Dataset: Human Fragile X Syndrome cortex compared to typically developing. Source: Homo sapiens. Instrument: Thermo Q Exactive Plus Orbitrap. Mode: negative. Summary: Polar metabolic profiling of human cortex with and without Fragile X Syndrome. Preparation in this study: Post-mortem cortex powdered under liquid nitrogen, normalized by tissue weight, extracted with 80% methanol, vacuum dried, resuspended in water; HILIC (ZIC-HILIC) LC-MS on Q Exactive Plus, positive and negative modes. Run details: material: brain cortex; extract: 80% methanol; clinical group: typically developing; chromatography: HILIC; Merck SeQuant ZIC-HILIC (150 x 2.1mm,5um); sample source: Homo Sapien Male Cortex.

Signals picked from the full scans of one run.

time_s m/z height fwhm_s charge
499 301.029 3.2e4 10 -
499 123.901 3.1e4 7 -
499 277.059 2.1e5 7 -
499 365.135 1.6e5 18 1
499 356.051 3.3e4 13 -
500 325.125 2.0e5 12 -
500 385.146 1.4e5 13 1
500 188.048 1.1e5 10 -
500 162.957 8.9e4 16 -
500 309.109 8.6e4 17 -
500 285.073 8.0e4 21 -
500 100.075 6.3e4 21 -
500 168.014 6.2e4 21 -
500 250.039 5.7e4 14 -
500 228.081 5.0e4 13 -
500 378.003 4.9e4 14 -
500 319.027 4.0e4 12 -
500 199.097 3.7e4 13 -
500 140.071 3.6e4 10 -
500 88.996 3.5e4 23 -
501 313.113 2.5e5 10 1
501 220.178 3.8e4 23 -
502 99.044 3.6e5 20 -
502 146.058 3.2e5 13 -
502 115.075 2.8e5 138 -
502 177.040 2.4e5 13 -
502 216.051 1.6e5 17 -
502 124.001 1.4e5 6 -
502 195.062 1.4e5 13 -
502 442.125 1.2e5 11 -
502 376.006 1.2e5 10 -
502 123.999 1.0e5 16 -
502 146.024 9.7e4 393 -
502 159.029 7.9e4 16 -
502 163.061 7.1e4 11 -
502 199.108 6.5e4 13 -
502 342.048 6.1e4 7 -
502 108.019 5.4e4 10 -
502 183.017 5.4e4 13 -
502 97.039 5.1e4 13 -
502 511.161 4.9e4 6 -
502 157.050 4.8e4 21 -
502 363.102 4.6e4 7 -
502 424.056 4.5e4 4 -
502 423.116 4.4e4 6 1
502 299.097 4.3e4 10 -
502 321.130 3.9e4 28 -
502 195.033 3.6e4 10 -
502 466.164 3.3e4 6 -
502 329.087 3.0e4 10 -
502 234.008 1.4e5 13 -
502 459.170 3.7e4 10 1
503 145.066 1.9e5 17 -
503 145.050 1.6e5 20 -
503 125.034 1.4e5 16 -
503 138.055 1.3e5 26 -
503 320.066 1.3e5 9 -
503 82.028 1.1e5 16 -
503 84.044 9.8e4 13 -
503 490.151 8.6e4 10 1
503 189.053 7.7e4 17 -
503 313.071 7.3e4 9 -
503 106.980 7.3e4 18 -
503 145.004 7.2e4 17 -
503 195.070 6.0e4 10 -
503 395.064 5.5e4 16 -
503 454.980 4.9e4 10 1
503 343.082 4.2e4 9 -
503 272.008 4.1e4 16 -
503 471.068 3.8e4 17 -
503 308.032 3.6e4 9 -
503 435.136 3.3e4 7 -
503 265.019 3.2e4 11 -
503 381.110 3.1e4 14 -
503 313.101 3.0e4 10 -
503 490.088 3.0e4 6 -
503 378.998 2.9e4 11 -
503 292.059 2.7e5 10 1
503 438.115 5.6e4 9 1
503 336.097 5.4e4 9 -
503 636.176 3.2e4 6 -
505 113.034 3.6e5 10 -
505 682.129 3.2e5 24 1
505 124.001 2.3e5 4 -
505 364.092 2.3e5 10 -
505 87.044 1.8e5 28 -
505 165.018 1.8e5 20 -
505 132.056 1.5e5 7 -
505 132.048 1.2e5 13 -
505 74.992 9.6e4 40 -
505 123.992 9.2e4 14 -
505 419.044 8.4e4 7 1
505 297.973 5.2e4 5 -
505 379.093 5.1e4 7 -
505 335.095 4.4e4 21 -
505 93.016 4.4e4 14 -
505 436.113 4.4e4 10 -
505 312.937 4.2e4 21 -
505 316.034 4.2e4 10 -
505 131.070 3.6e4 6 -
505 375.950 3.6e4 7 -
505 109.076 3.6e4 11 -
505 418.001 6.7e4 14 -
505 505.107 4.4e4 7 -
505 466.124 4.0e4 21 -
506 225.061 1.1e5 11 -
506 395.100 8.2e4 7 1
506 124.051 7.2e4 16 -
506 417.060 6.6e4 7 1
506 630.121 5.5e4 7 1
506 145.118 4.9e4 7 -
506 396.019 3.7e4 14 -
506 175.115 3.5e4 11 -
506 250.025 3.4e4 3 -
506 213.143 3.1e4 9 -
506 433.038 2.9e4 7 -
506 396.006 1.5e5 13 1
506 273.000 6.6e4 17 -
507 204.051 3.6e5 26 -
507 125.006 2.8e5 20 -
507 470.061 1.8e5 8 -
507 363.074 1.8e5 9 1
507 423.095 1.4e5 11 1
507 117.055 7.5e4 36 -
507 81.952 7.2e4 11 -
507 175.098 6.2e4 6 -
507 349.058 5.6e4 11 -
507 163.999 5.2e4 10 -
507 362.078 5.1e4 10 -
507 253.057 4.4e4 11 -
507 543.017 4.4e4 13 -
507 323.029 4.4e4 20 -
507 422.099 4.4e4 11 -
507 393.085 3.7e4 9 -
507 365.090 3.4e4 11 -
507 439.056 3.1e4 7 -
507 194.961 3.1e4 6 -
509 78.958 3.6e5 6 -
509 371.083 3.3e5 10 1
509 351.057 1.6e5 9 1
509 253.002 1.4e5 15 -
509 80.964 1.0e5 21 -
509 234.991 9.1e4 16 -
509 356.976 8.9e4 8 1
509 521.034 8.4e4 13 1
509 251.018 7.0e4 7 -
509 138.019 5.7e4 33 -
509 231.062 5.0e4 22 -
509 749.081 4.6e4 7 -
509 337.078 4.4e4 10 -
509 411.984 4.3e4 16 -
509 148.043 4.1e4 9 -
509 355.980 3.3e4 10 -
509 225.904 3.1e4 9 -
509 432.092 9.4e4 7 -
509 375.038 5.0e4 14 1
509 273.042 3.7e4 13 -
510 499.052 1.8e5 10 1
510 125.003 1.5e5 14 -
510 286.978 7.1e4 17 -
510 127.003 5.1e4 13 -
510 169.097 5.0e4 7 -
510 78.965 4.6e4 11 -
512 113.023 1.6e5 30 -
512 278.999 1.0e5 14 -
512 124.021 1.0e5 6 -
512 149.986 9.7e4 17 -
512 124.012 9.1e4 16 -
512 624.067 6.5e4 10 1
512 74.992 6.4e4 4 -
512 374.037 4.8e4 11 -
512 201.113 4.1e4 6 -
512 131.070 3.7e4 9 -
512 328.128 3.4e4 11 -
512 437.020 3.0e4 10 -
513 175.100 6.9e4 9 -
513 341.109 5.5e4 16 -
513 167.996 4.7e4 6 -
513 322.022 4.6e4 13 -
513 93.972 3.9e4 13 -
515 189.003 4.4e4 11 -
515 94.029 4.0e4 11 -
515 314.097 3.5e4 9 -
516 307.074 1.5e5 16 -
516 213.186 5.9e4 44 -
516 135.044 4.0e4 7 -
516 221.154 3.8e4 4 -
517 129.091 1.8e5 328 -
517 432.089 1.6e5 16 -
517 141.091 5.5e4 27 -
517 358.058 3.8e4 10 -
517 163.061 3.7e4 6 -
517 507.115 3.0e4 16 -
517 229.144 2.9e4 4 -
518 379.093 3.5e4 13 -
519 225.099 3.1e5 25 1
519 106.040 2.1e5 6 -
519 174.024 1.3e5 9 -
519 293.043 1.3e5 12 -
519 126.030 8.8e4 34 -
519 148.043 6.1e4 9 -
519 110.999 4.9e4 4 -
519 599.195 4.3e4 26 -
519 293.030 4.2e4 14 -
519 264.109 3.7e4 13 -
519 299.056 3.5e4 7 -
519 589.093 3.0e4 13 -
520 272.089 1.8e5 21 -
520 254.078 1.4e5 27 -
520 433.086 8.5e4 17 -
520 627.123 6.9e4 21 -
520 154.086 6.5e4 26 -
520 243.062 6.2e4 26 -
520 72.008 5.3e4 6 -
520 236.067 1.3e5 24 -
522 122.984 1.3e5 23 -
522 134.046 1.2e5 23 -
522 361.046 1.2e5 14 1
522 390.081 1.2e5 19 -
522 321.037 1.1e5 14 -
522 261.073 7.8e4 13 -
522 152.011 7.8e4 20 -
522 250.145 5.2e4 4 -
523 174.065 2.0e5 4 -
523 339.063 7.6e4 14 -
523 100.039 6.0e4 11 -
523 300.120 3.9e4 4 -
524 308.072 3.4e5 18 -
524 295.094 1.0e5 14 -
524 522.130 7.8e4 17 1
524 307.115 6.6e4 14 -
524 453.074 5.6e4 16 -
524 220.147 4.8e4 7 -
524 273.058 3.3e4 23 -
525 288.066 5.3e4 20 -
525 306.058 4.0e4 20 -
526 315.081 3.7e5 23 -
526 123.044 2.1e5 221 -
526 146.063 1.5e5 8 -
526 308.081 1.1e5 18 -
526 328.059 8.9e4 16 -
526 84.044 6.3e4 8 -
526 223.028 5.6e4 21 -
526 159.102 5.4e4 6 -
526 270.252 3.6e4 6 -
526 327.309 3.1e4 7 -
527 114.055 3.1e5 99 -
527 174.000 1.5e5 6 -
527 146.102 1.3e5 10 -
527 130.055 1.2e5 6 -
527 383.084 1.1e5 18 -
527 296.942 5.5e4 6 -
527 309.076 5.4e4 14 -
527 344.080 4.8e4 17 -
527 543.115 3.5e4 14 -
528 331.055 3.4e4 23 -
529 397.115 1.9e5 14 -
529 521.133 1.4e5 13 -
529 109.039 1.4e5 6 -
529 315.069 1.3e5 21 -
529 146.026 1.1e5 8 -
529 97.149 8.7e4 13 -
529 228.064 7.5e4 4 -
529 152.001 6.9e4 6 -
529 318.022 5.9e4 13 -
529 240.045 4.8e4 13 -
529 220.178 4.6e4 7 -
529 626.120 4.4e4 6 -
529 292.014 4.1e4 4 -
529 538.149 3.6e4 4 -
529 317.085 3.5e4 4 -
529 273.093 4.6e4 16 -
530 147.042 3.3e5 23 -
530 71.012 2.8e5 16 -
530 110.984 2.7e5 28 -
530 343.076 2.7e5 21 -
530 156.102 2.6e5 16 -
530 157.032 2.2e5 24 -
530 196.022 2.0e5 23 -
530 186.025 1.9e5 28 -
530 329.112 1.6e5 16 1
530 429.105 1.5e5 14 1
530 95.960 1.2e5 23 -
530 113.043 1.2e5 44 -
530 152.995 1.2e5 14 -
530 612.171 9.5e4 13 1
530 72.008 8.2e4 14 -
530 111.019 7.4e4 10 -
530 276.109 5.6e4 4 -
530 369.044 5.4e4 21 -
530 250.093 5.3e4 23 -
530 316.084 5.1e4 21 -
530 323.092 4.3e4 18 -
530 257.176 4.0e4 24 -
530 345.061 3.1e4 4 -
530 572.163 8.2e4 15 1
532 140.011 1.3e5 18 -
532 451.087 1.1e5 16 -
532 166.028 9.6e4 11 -
532 143.070 8.3e4 11 -
532 105.037 7.0e4 8 -
532 145.050 6.1e4 6 -
532 286.061 5.8e4 8 -
532 357.107 5.4e4 18 -
532 220.147 4.9e4 4 -
532 331.046 4.5e4 21 -
532 369.087 4.2e4 4 -
532 254.249 3.3e4 4 -
533 216.052 2.3e5 20 -
533 117.074 9.7e4 6 -
533 389.097 6.6e4 11 -
533 359.050 6.1e4 6 -
534 126.030 9.2e4 63 -
534 267.012 7.0e4 18 -
534 131.047 5.9e4 8 -
534 304.115 5.3e4 25 -
534 351.094 4.8e4 11 -
534 383.072 4.4e4 17 -
534 412.082 4.3e4 11 1
534 425.137 4.0e4 4 -
534 343.125 3.7e4 21 -
534 317.066 3.6e4 4 -
534 411.066 3.2e4 11 -
536 558.065 1.3e5 21 1
536 132.054 1.2e5 17 -
536 70.028 1.2e5 21 -
536 146.055 1.1e5 7 -
536 343.091 8.1e4 20 1
536 236.030 5.0e4 24 -
536 532.155 4.9e4 11 -
536 484.120 4.1e4 4 -
536 349.019 3.9e4 17 -
536 337.064 3.9e4 4 -
536 294.052 3.8e4 3 -
536 389.144 3.4e4 11 -
537 411.079 1.9e5 18 -
537 134.046 1.0e5 17 -
537 146.064 1.0e5 8 -
537 386.063 9.2e4 13 -
537 222.044 8.0e4 13 -
537 220.178 5.2e4 4 -
537 408.138 3.3e4 4 -
537 634.154 4.7e4 18 1
537 556.165 4.2e4 17 1
539 454.171 2.0e5 12 -
539 96.992 1.7e5 23 -
539 131.047 9.4e4 7 -
539 343.064 8.0e4 20 1
539 335.004 7.1e4 17 -
539 117.055 4.4e4 6 -
539 241.181 4.3e4 13 -
539 299.259 3.7e4 4 -
540 371.071 2.3e5 20 1
540 369.068 7.5e4 17 1
540 113.035 4.8e4 11 -
540 336.999 3.1e4 17 -
540 286.104 3.1e4 13 -
541 283.105 1.6e5 24 -
541 301.053 1.6e5 16 1
541 267.072 1.4e5 21 -
541 185.056 1.3e5 11 -
541 247.040 7.7e4 10 -
541 436.145 6.6e4 13 1
541 465.112 6.4e4 22 -
541 329.049 3.7e4 14 -
541 455.175 3.3e4 14 -
541 330.064 3.3e4 17 1
542 303.167 3.4e4 7 -
543 160.060 2.8e5 20 -
543 346.055 1.2e5 18 1
543 110.071 6.5e4 13 -
543 112.984 5.4e4 65 -
543 368.037 5.0e4 10 -
543 317.040 3.9e4 11 -
543 351.042 3.5e4 10 -
543 408.151 3.4e4 14 1
543 317.030 3.3e4 13 -
543 241.120 3.0e4 19 -
544 329.061 3.1e5 13 -
544 217.083 2.9e5 17 -
544 301.066 2.6e5 16 1
544 334.126 2.2e5 15 -
544 146.053 1.5e5 6 -
544 109.040 1.4e5 6 -
544 240.112 8.8e4 14 -
544 132.078 7.9e4 17 -
544 278.088 7.9e4 23 -
544 479.238 5.8e4 10 1
544 394.122 3.5e4 10 -
546 133.026 1.4e5 16 -
546 394.135 1.0e5 12 1
546 272.054 8.8e4 20 -
546 343.020 4.4e4 17 -
547 320.988 1.2e5 13 -
547 248.984 9.5e4 11 -
547 411.129 6.5e4 13 -
547 326.961 5.8e4 9 -
547 289.035 4.5e4 7 -
547 236.077 3.9e4 11 -
547 196.054 3.8e4 14 -
